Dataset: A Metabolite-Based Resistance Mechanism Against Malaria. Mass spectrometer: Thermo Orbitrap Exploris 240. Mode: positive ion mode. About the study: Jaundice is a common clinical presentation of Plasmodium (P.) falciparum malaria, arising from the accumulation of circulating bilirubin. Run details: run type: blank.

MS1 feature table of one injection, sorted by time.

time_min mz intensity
8.78 382.2791 1.1e4
8.80 313.8370 1.7e4
8.80 172.1692 1.2e4
8.80 298.8613 1.1e4
8.80 332.3431 1.0e4
8.81 62.0599 1.4e4
8.81 169.0968 1.0e4
8.81 98.0598 9.5e3
8.83 252.1882 1.1e4
8.84 658.5083 1.3e4
8.84 214.1797 1.0e4
8.84 276.1952 9.6e3
8.86 390.8552 1.1e4
8.87 116.1261 2.4e4
8.87 480.3338 1.4e4
8.89 176.9518 1.5e4
8.89 186.1484 1.2e4
8.91 177.9512 1.5e4
8.91 101.0594 9.2e3
8.92 524.3597 9.7e3
8.92 168.1572 9.3e3
8.94 144.0652 1.1e4
8.94 207.1586 1.0e4
8.94 225.1957 9.4e3
8.95 332.3201 1.4e4
8.95 362.8696 9.5e3
8.97 389.8304 1.1e4
8.98 163.1226 1.1e4
8.98 686.1993 1.0e4
8.98 266.1511 9.4e3
9.00 707.4893 1.7e4
9.00 142.0972 1.2e4
9.00 130.1053 1.2e4
9.00 296.2577 1.1e4
9.01 143.1540 5.5e4
9.01 156.1492 5.0e4
9.01 187.1073 1.0e4
9.01 502.3469 1.0e4
9.01 81.0445 1.0e4
9.03 331.1176 1.3e4
9.04 272.2327 2.4e4
9.04 177.1131 1.4e4
9.04 218.9665 1.2e4
9.04 342.3106 1.1e4
9.04 192.1589 9.7e3
9.04 257.1354 9.5e3
9.06 144.1016 1.4e4
9.06 217.9686 1.3e4
9.06 721.5046 1.0e4
9.06 230.1746 9.8e3
9.06 200.1640 9.5e3
9.08 226.1796 1.1e4
9.08 227.1749 1.0e4
9.08 363.3096 9.4e3
9.09 146.1648 1.7e4
9.09 350.8454 1.5e4
9.09 608.3837 1.3e4
9.09 270.1905 1.1e4
9.09 173.1069 1.1e4
9.09 285.2095 1.1e4
9.09 258.1694 9.2e3
9.11 158.9636 1.8e4
9.12 226.0034 1.3e4
9.12 171.1124 9.6e3
9.14 181.1695 1.2e4
9.14 183.0196 1.0e4
9.14 367.2680 9.4e3
9.15 178.0351 1.1e4
9.15 284.1698 1.1e4
9.15 142.1223 1.0e4
9.15 163.9646 9.8e3
9.17 106.0681 1.4e4
9.17 370.2791 1.1e4
9.17 132.0652 1.0e4
9.18 90.9763 6.1e4
9.18 168.0424 5.7e4
9.18 184.0163 2.0e4
9.18 236.0296 1.0e4
9.18 211.9459 1.0e4
9.18 365.3446 9.4e3
9.20 77.0699 2.6e4
9.20 248.9834 2.6e4
9.20 247.9854 1.6e4
9.20 123.0753 1.4e4
9.20 226.0037 1.3e4
9.20 377.2283 1.3e4
9.20 146.1172 1.1e4
9.20 332.3432 1.1e4
9.23 223.1535 1.1e4
9.23 346.2216 1.1e4
9.24 90.9764 7.2e4
9.24 212.2117 2.0e4
9.24 171.1852 1.3e4
9.24 238.2008 1.1e4
9.24 364.8524 9.5e3
9.26 158.9633 2.4e4
9.26 644.4929 1.3e4
9.26 332.9155 1.3e4
9.26 426.3053 1.1e4
9.26 443.8664 1.0e4
